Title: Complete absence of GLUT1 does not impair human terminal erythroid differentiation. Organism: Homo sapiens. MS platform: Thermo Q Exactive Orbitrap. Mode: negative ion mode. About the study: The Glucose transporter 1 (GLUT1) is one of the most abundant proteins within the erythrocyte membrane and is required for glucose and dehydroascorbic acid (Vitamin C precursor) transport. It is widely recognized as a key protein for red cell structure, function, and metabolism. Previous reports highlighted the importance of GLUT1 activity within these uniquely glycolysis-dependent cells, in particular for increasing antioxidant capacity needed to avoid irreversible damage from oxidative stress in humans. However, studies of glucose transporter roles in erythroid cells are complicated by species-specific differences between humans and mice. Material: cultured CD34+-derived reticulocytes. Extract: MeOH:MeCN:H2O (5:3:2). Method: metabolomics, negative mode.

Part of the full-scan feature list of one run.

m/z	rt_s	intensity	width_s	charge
558.333	163	7.4e4	11	1
241.217	164	9.5e5	2	1
305.248	164	1.8e5	2	1
89.023	166	1.1e5	28	-
118.925	166	8.9e4	12	-
267.233	167	1.0e5	6	1
403.324	167	6.3e4	43	-
331.264	170	5.4e5	2	1
134.893	176	7.2e6	5	-
136.890	176	2.3e6	5	-
135.893	176	8.0e5	3	-
429.213	176	5.0e5	2	1
677.549	176	4.3e5	5	1
132.899	176	3.7e5	5	-
137.890	176	2.6e5	5	1
325.184	176	1.3e5	52	-
587.338	176	1.3e5	3	1
485.272	176	1.2e5	4	1
194.905	176	1.0e5	2	-
680.549	176	8.0e4	5	-
150.888	176	7.9e4	2	-
138.889	176	7.0e4	3	-
265.148	176	1.5e5	45	-
118.925	176	1.2e5	5	-
132.866	176	7.8e4	32	-
255.232	176	5.0e7	2	1
585.528	176	1.2e6	2	1
355.158	176	8.1e5	2	1
511.472	176	1.9e5	1	1
301.238	176	1.6e5	2	1
351.220	176	1.4e5	2	1
187.096	176	9.4e4	3	1
729.625	176	9.4e4	2	1
417.340	176	7.3e4	6	1
281.248	179	2.4e6	2	1
611.543	179	8.0e4	2	1
99.924	182	8.8e4	27	-
313.078	184	1.7e5	3	-
91.020	184	6.9e4	3	-
269.248	186	3.5e5	3	1
137.890	188	1.9e5	12	-
430.215	188	8.1e4	2	-
269.248	191	5.8e5	2	1
135.969	193	6.2e4	44	-
570.465	202	6.5e4	4	1
379.252	209	1.0e5	3	1
283.264	209	2.0e7	3	1
613.559	209	4.5e5	3	1
429.213	209	2.0e5	2	1
311.168	209	1.4e5	49	-
383.189	209	1.3e5	1	1
329.269	209	7.3e4	3	1
339.200	209	7.1e4	40	-
132.866	215	9.5e4	15	-
158.938	216	9.4e5	49	-
343.170	216	7.5e4	20	-
365.264	217	5.7e5	44	1
87.007	217	8.2e4	6	-
118.931	217	6.8e4	21	-
951.575	218	3.9e5	3	1
915.598	218	3.3e5	3	1
365.218	220	1.9e5	8	-
587.339	220	1.3e5	7	1
365.164	220	8.0e4	8	-
724.987	221	1.4e5	7	-
391.305	221	9.3e4	6	1
703.598	221	7.6e4	7	-
786.505	221	7.6e4	12	1
473.384	221	4.1e5	7	1
642.575	221	6.8e4	7	-
83.023	221	3.6e5	19	1
239.077	221	3.1e5	18	-
118.925	221	2.8e5	12	-
341.174	221	1.9e5	22	-
99.924	221	1.4e5	37	-
87.007	221	1.1e5	9	-
128.009	221	1.1e5	7	-
166.992	221	8.2e4	60	-
116.927	222	1.5e7	25	-
117.927	222	1.5e6	25	1
519.390	222	1.2e6	7	1
509.361	222	1.2e6	22	1
677.549	222	8.4e5	9	1
533.406	222	8.0e5	7	1
114.933	222	7.5e5	23	-
305.197	222	6.0e5	8	1
701.594	222	4.7e5	7	1
351.202	222	2.6e5	8	1
533.351	222	1.3e5	6	-
579.357	222	1.3e5	7	1
449.294	222	1.2e5	8	1
684.455	222	1.0e5	7	2
256.236	222	9.4e4	12	-
593.372	222	8.1e4	7	1
285.083	222	6.7e4	8	-
277.051	222	6.5e4	9	-
687.578	222	8.6e5	6	1
711.477	222	3.4e5	6	2
698.470	222	3.1e5	7	2
794.547	222	2.8e5	7	1
685.462	222	2.7e5	7	2
710.470	222	1.9e5	7	2
724.486	222	1.8e5	7	1
275.054	222	1.7e5	8	-
443.242	222	1.7e5	8	1
697.462	222	1.6e5	7	2
821.566	222	1.3e5	5	1
641.572	222	1.3e5	7	-
820.562	222	1.2e5	7	-
723.478	222	1.1e5	6	2
453.270	222	1.0e5	7	1
617.482	222	7.8e4	7	1
740.523	222	2.5e5	7	1
159.938	222	1.6e5	36	-
738.507	222	1.3e5	4	1
804.575	223	7.0e5	4	1
714.508	223	3.2e5	5	1
722.512	223	3.1e5	5	1
748.528	223	3.1e5	6	1
830.591	223	3.0e5	4	1
216.853	223	2.0e5	6	-
764.523	223	1.9e5	6	1
744.554	223	1.2e5	5	1
88.002	223	9.6e4	5	-
704.568	223	8.6e4	6	1
762.563	223	7.9e4	4	1
810.528	223	2.6e6	3	1
160.934	223	4.0e5	3	-
836.544	223	3.2e5	3	1
128.034	223	3.2e5	3	-
834.528	223	2.6e5	3	1
808.513	223	2.4e5	3	1
838.559	223	2.3e5	2	1
480.309	223	1.8e5	4	1
788.547	223	1.4e5	2	1
844.606	223	1.3e5	5	1
237.091	223	9.5e4	3	-
816.577	223	8.6e4	3	1
842.591	223	7.3e4	2	1
778.559	223	6.7e4	3	1
134.893	224	8.4e6	3	-
136.890	224	2.8e6	2	-
818.591	224	2.6e5	4	1
161.912	224	1.6e5	3	-
593.122	224	1.1e5	8	1
138.889	224	7.9e4	2	-
910.454	224	7.4e4	2	1
135.893	224	9.6e5	3	-
132.899	224	4.4e5	3	-
165.040	224	4.0e5	11	1
239.059	224	3.3e5	13	-
137.890	224	2.9e5	3	1
134.046	224	2.2e5	7	1
154.964	224	1.7e5	2	-
313.078	224	1.3e5	12	-
121.028	224	1.1e5	15	-
568.361	224	9.0e4	4	1
377.085	224	8.5e4	2	-
152.985	224	7.8e4	2	-
149.008	224	7.7e4	10	-
116.034	224	6.4e4	3	-
115.919	224	2.3e5	4	-
100.932	224	1.5e5	4	-
145.031	224	1.4e5	5	-
145.049	224	1.4e5	2	-
187.096	224	1.4e5	2	-
197.060	224	1.4e5	9	1
173.081	224	1.2e5	2	-
159.065	224	9.5e4	3	-
138.969	224	8.3e4	3	-
73.028	224	6.4e4	5	-
157.122	225	3.2e5	8	1
112.984	225	3.1e5	3	-
127.000	225	2.9e5	2	-
223.028	225	2.8e5	11	-
208.934	225	2.4e5	2	-
201.025	225	1.8e5	2	-
146.965	225	1.6e5	2	-
92.926	225	1.6e5	3	-
117.018	225	1.5e5	4	-
129.091	225	1.4e5	8	-
187.009	225	1.4e5	2	-
232.924	225	1.3e5	2	-
202.986	225	1.2e5	2	-
217.002	225	1.1e5	2	-
210.930	225	1.1e5	2	-
102.955	225	1.1e5	2	-
94.923	225	1.1e5	3	-
272.883	225	1.0e5	1	-
119.945	225	9.8e4	2	-
188.971	225	7.6e4	2	-
172.993	225	7.6e4	1	-
234.975	225	7.5e4	2	-
227.201	225	7.5e4	11	-
286.911	225	7.1e4	2	-
89.023	225	6.3e5	7	1
196.901	225	6.3e5	5	-
215.009	225	5.2e5	4	1
141.015	225	3.3e5	3	1
171.019	225	2.4e5	5	1
146.023	225	1.9e5	5	1
162.018	225	1.3e5	5	-
162.930	225	1.2e5	2	-
75.007	225	9.7e4	4	-
171.101	225	9.7e4	13	-
192.910	225	7.8e4	13	-
234.920	225	6.2e4	4	-
200.892	226	6.6e5	2	-
174.952	226	1.3e5	3	-
237.915	226	1.2e5	4	-
201.892	226	1.1e5	2	-
274.879	226	8.4e4	5	-
122.968	226	2.8e6	2	-
276.874	226	1.1e6	2	-
198.896	226	4.0e5	4	-
278.870	226	3.9e5	2	-
178.944	226	3.5e5	3	-
118.923	226	2.9e5	2	-
240.907	226	2.3e5	2	-
277.874	226	2.2e5	2	-
180.939	226	2.2e5	2	-
318.884	226	1.8e5	2	1
202.945	226	1.5e5	3	-
123.968	226	1.4e5	2	-
316.889	226	1.2e5	6	1
277.180	226	1.2e5	10	-
123.901	226	1.2e5	5	-
298.878	226	9.9e4	2	-
300.874	226	8.7e4	2	-
239.911	226	8.7e4	4	-
280.866	226	7.9e4	2	-
416.814	226	7.7e4	2	-
279.870	226	7.6e4	2	-
418.810	226	7.4e4	2	-
284.914	226	6.7e4	2	-
103.002	226	6.3e4	4	-
96.958	226	1.0e6	3	-
238.911	226	6.0e5	4	-
98.970	226	3.8e5	5	-
176.948	226	2.4e5	4	-
354.852	226	1.7e5	3	1
376.225	226	1.2e5	4	1
154.946	226	1.1e5	8	-
124.965	226	9.7e4	2	-
197.900	226	9.2e4	4	1
142.977	226	8.1e4	4	-
376.856	226	6.2e4	3	-
172.957	227	2.1e5	12	-
96.975	227	1.9e5	3	-
378.241	227	1.1e6	4	1
94.979	227	4.1e5	8	-
162.892	227	1.3e5	5	-
88.986	227	1.1e5	5	-
216.853	228	2.1e5	12	-
240.870	228	1.8e5	7	-
237.871	228	1.3e5	7	-
238.870	228	1.2e5	8	-
234.872	228	1.1e5	7	-
191.019	228	1.0e5	11	1
76.968	228	9.7e4	8	-
160.891	228	9.2e4	5	-
159.893	228	8.8e4	5	-
156.894	228	7.8e4	6	-
236.870	228	7.7e4	7	-
242.872	228	7.6e4	7	-
239.871	228	7.1e4	6	-
195.905	228	2.1e5	13	-
380.257	229	2.0e5	3	1
114.935	229	1.6e5	8	-
194.905	230	1.3e6	13	-
264.952	230	2.4e5	7	1
166.974	230	6.5e4	7	-
272.883	230	7.0e4	11	-
96.968	232	2.9e5	10	-
78.957	232	1.2e5	9	-
176.935	233	8.3e4	11	-
196.894	233	7.3e4	9	-
174.946	233	6.7e4	9	-
204.970	241	8.7e4	10	1
141.016	242	1.3e5	9	1
84.989	242	7.1e4	14	-
127.000	243	1.8e5	10	1
162.959	243	8.6e4	10	-
112.984	243	1.7e5	15	1
